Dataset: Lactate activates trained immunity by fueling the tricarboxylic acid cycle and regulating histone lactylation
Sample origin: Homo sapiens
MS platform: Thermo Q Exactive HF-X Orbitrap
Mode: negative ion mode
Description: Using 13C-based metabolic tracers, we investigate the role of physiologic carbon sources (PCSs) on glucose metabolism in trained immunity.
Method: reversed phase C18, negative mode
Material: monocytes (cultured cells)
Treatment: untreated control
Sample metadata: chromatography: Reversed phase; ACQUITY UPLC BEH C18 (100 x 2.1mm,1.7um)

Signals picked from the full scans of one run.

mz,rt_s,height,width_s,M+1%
536.3881,765,2.6e3,7,-
391.2531,765,2.1e3,11,-
594.8832,765,5.3e3,12,42
397.1088,765,4.3e3,31,-
391.2744,765,2.8e3,9,-
647.4261,766,5.3e3,5,-
491.2141,766,5.0e3,11,-
618.4809,766,4.3e3,6,43
391.3042,766,2.6e3,4,-
481.1854,766,2.4e3,6,-
534.4617,766,2.4e3,14,-
649.4227,766,2.1e3,5,-
610.4489,766,2.0e3,6,-
573.4544,766,2.0e3,5,-
611.4499,766,1.4e4,6,38
466.3310,766,3.4e3,10,-
584.4834,766,2.7e3,9,41
626.5400,766,1.8e3,14,-
409.2454,767,3.3e3,11,-
435.2964,767,2.4e3,13,-
483.2823,768,1.3e4,12,-
455.2510,768,9.7e3,12,-
470.2702,768,8.6e3,11,-
393.2948,768,8.5e3,15,-
437.2769,768,7.6e3,11,-
570.3412,768,3.6e3,8,-
608.8623,768,3.4e3,5,39
477.1986,768,3.2e3,13,-
429.1514,768,2.8e3,8,-
391.2772,768,2.5e3,5,-
648.4296,768,2.0e3,6,-
594.3815,768,7.0e3,12,-
437.2681,768,5.2e3,7,-
648.5340,768,5.1e3,9,-
405.3050,768,3.6e3,11,-
584.3566,768,3.3e3,6,-
641.2330,768,2.4e3,4,-
407.2842,768,2.4e3,8,-
615.5166,768,2.1e3,5,-
467.1696,769,1.8e3,8,-
607.4232,769,7.7e3,4,33
576.5381,769,5.1e3,5,49
612.5163,770,1.6e4,5,38
459.3700,770,4.5e3,2,19
552.4638,770,4.1e3,2,42
484.2849,770,3.3e3,11,-
471.2631,770,3.1e3,6,-
595.2260,770,2.8e3,7,-
456.2541,770,2.6e3,8,-
639.5349,770,1.4e4,2,34
604.4635,770,6.3e3,3,34
459.2380,770,6.2e3,8,-
486.2569,770,3.7e3,3,-
461.2347,770,2.8e3,2,-
424.9287,770,2.9e3,3,-
441.4094,771,3.3e3,3,-
402.8901,771,3.8e3,2,-
458.8801,771,3.1e3,4,-
400.8481,771,2.9e3,4,-
396.9337,771,2.3e3,3,-
394.8915,771,1.8e3,7,-
390.8927,772,4.8e3,4,-
430.8852,772,4.7e3,3,-
464.8365,772,3.8e3,3,-
504.8289,772,1.8e3,3,-
396.8491,772,9.8e3,3,-
402.8055,772,6.7e3,3,-
470.7930,772,4.3e3,2,-
456.8091,772,2.9e3,2,-
436.8416,772,2.8e3,3,-
524.2998,772,2.4e3,3,-
544.7365,772,2.4e3,3,-
538.7799,772,2.2e3,2,-
410.8742,772,1.9e3,4,-
526.8671,772,1.8e3,4,-
599.3220,772,9.4e3,3,29
478.7909,772,2.5e3,2,-
462.9058,772,2.4e3,4,-
402.8148,772,2.2e3,2,-
498.8724,772,2.1e3,4,-
532.8236,772,2.1e3,3,-
400.8746,772,2.1e3,2,-
619.2923,773,1.2e4,4,39
428.8696,773,4.1e3,3,-
496.8567,773,2.2e3,4,-
595.2911,773,2.1e3,4,-
422.9131,773,3.2e3,4,-
404.9179,773,2.5e3,5,-
392.9027,773,2.4e3,4,-
458.8896,773,2.4e3,5,-
470.8025,773,2.0e3,3,-
568.2702,774,5.8e3,4,40
394.9181,774,3.8e3,3,-
396.8586,774,3.4e3,4,-
464.8461,774,2.8e3,4,-
390.9017,774,2.7e3,5,-
416.8962,774,2.3e3,3,-
490.9008,774,2.3e3,4,-
412.8844,774,2.2e3,4,-
432.8686,774,2.0e3,4,-
505.9893,777,3.2e3,15,-
428.8577,781,2.0e3,7,-
404.8866,782,4.0e3,24,-
426.8688,782,1.8e3,13,-
426.0230,784,3.2e3,14,-
416.8241,784,2.4e3,14,-
419.8233,784,2.8e3,20,-
401.8129,784,2.4e3,17,-
402.8115,784,2.3e3,11,-
424.8252,784,1.8e3,9,-
408.8895,785,5.8e3,16,-
398.8136,785,2.1e3,15,-
421.8235,785,2.0e3,13,-
411.8886,785,5.8e3,15,-
416.8903,785,3.6e3,14,-
412.8873,786,6.4e3,15,-
410.8878,786,3.4e3,15,-
404.8122,787,2.9e3,19,22
424.9035,787,2.4e3,15,-
430.9060,787,2.8e3,12,-
413.8887,788,3.6e3,17,-
414.8881,789,9.0e3,15,-
420.8219,789,3.4e3,14,-
427.9044,789,3.0e3,13,-
428.9037,789,5.9e3,16,-
390.8337,789,5.5e3,13,-
422.8228,789,4.4e3,22,-
422.9051,790,3.7e3,14,-
392.8360,790,2.9e3,13,-
492.8655,790,2.2e3,14,-
426.9030,791,4.3e3,15,-
488.8393,791,2.2e3,9,-
425.9043,792,4.3e3,16,-
480.7889,792,1.8e3,6,-
406.9031,792,4.9e3,24,-
485.8800,793,1.9e3,17,-
483.8837,793,3.5e3,21,-
544.8470,796,1.9e3,24,-
470.1524,796,1.9e3,8,-
440.8731,797,1.6e4,38,36
484.8801,797,4.3e3,28,-
455.7930,798,1.9e3,16,-
420.8520,800,4.1e3,46,-
396.8446,800,2.2e3,9,-
456.7933,800,3.7e3,18,23
453.7935,800,2.5e3,22,-
482.7898,800,2.4e3,5,-
439.8768,802,8.8e3,39,-
397.8658,802,6.1e3,41,-
442.8699,802,3.4e3,22,-
450.7945,802,2.6e3,16,-
521.8199,802,2.4e3,27,-
396.8265,802,2.1e3,11,-
436.7819,802,1.8e3,19,-
408.8297,803,2.1e3,9,-
519.8501,805,2.5e3,21,-
398.8630,805,3.6e3,40,-
500.8400,808,2.6e3,35,-
518.8504,809,5.5e3,32,-
418.8458,811,2.1e3,13,-
578.8187,812,2.1e3,21,-
474.8435,812,1.1e4,43,-
454.7924,812,3.0e3,23,-
473.8472,812,2.8e3,26,-
399.8357,813,6.0e3,42,-
443.8425,813,5.4e3,58,-
395.8698,813,4.9e3,41,-
468.1369,813,4.7e3,42,22
436.8564,814,3.6e3,52,-
476.8404,814,2.7e3,23,-
437.8537,815,2.1e3,23,-
438.7828,817,2.0e3,17,-
475.8432,820,4.3e3,31,-
430.8364,820,2.4e3,7,-
417.8462,823,7.8e3,63,-
414.8768,823,4.3e3,37,-
517.8541,823,2.5e3,11,-
442.8462,824,1.9e3,12,-
